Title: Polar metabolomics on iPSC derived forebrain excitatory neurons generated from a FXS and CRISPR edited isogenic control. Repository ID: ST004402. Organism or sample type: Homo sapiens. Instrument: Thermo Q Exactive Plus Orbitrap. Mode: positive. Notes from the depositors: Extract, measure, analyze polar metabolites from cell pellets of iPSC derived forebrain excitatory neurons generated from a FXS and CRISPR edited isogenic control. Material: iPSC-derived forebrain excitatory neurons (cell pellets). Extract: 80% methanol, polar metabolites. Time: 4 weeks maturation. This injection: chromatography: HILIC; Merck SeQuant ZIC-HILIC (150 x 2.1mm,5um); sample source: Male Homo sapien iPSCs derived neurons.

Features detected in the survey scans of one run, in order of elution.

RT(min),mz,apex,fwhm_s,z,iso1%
13.74,134.081,2.2e4,45,-,-
13.74,196.170,2.0e4,17,-,-
13.74,276.187,1.7e4,15,-,-
13.77,277.967,2.1e4,19,-,-
13.77,170.093,2.0e4,23,-,-
13.77,97.065,1.9e4,10,-,-
13.77,179.118,1.8e4,15,-,-
13.79,276.975,2.6e4,148,-,-
13.79,98.985,2.2e4,15,-,-
13.79,107.049,2.2e4,20,-,-
13.79,171.959,2.2e4,30,-,-
13.82,285.200,2.2e4,17,-,-
13.82,146.060,1.6e4,16,-,-
13.84,118.082,7.2e4,26,-,-
13.84,261.121,2.8e4,45,-,-
13.84,87.045,2.7e4,64,-,-
13.84,182.085,2.2e4,17,-,-
13.84,155.107,2.0e4,29,-,-
13.84,164.070,1.8e4,20,-,-
13.84,260.880,1.7e4,13,-,-
13.87,127.123,2.6e4,29,-,-
13.87,192.175,2.5e4,19,-,-
13.87,153.091,2.3e4,67,-,-
13.87,84.056,1.8e4,12,-,-
13.89,104.037,2.4e4,9,-,-
13.89,123.092,2.2e4,22,-,-
13.89,185.128,2.2e4,19,-,-
13.89,267.173,1.5e4,12,-,-
13.91,137.082,2.5e4,94,-,-
13.91,180.904,2.0e4,20,-,-
13.94,74.100,9.5e4,6,-,-
13.96,86.097,3.3e5,22,-,-
13.96,213.123,3.5e4,163,-,-
13.96,126.103,2.1e4,26,-,-
13.96,106.053,2.0e4,7,-,-
13.99,118.082,5.9e4,19,-,-
13.99,189.123,2.8e4,74,-,-
13.99,354.866,2.2e4,26,-,-
13.99,186.149,2.1e4,10,-,-
14.01,196.133,2.6e4,110,-,-
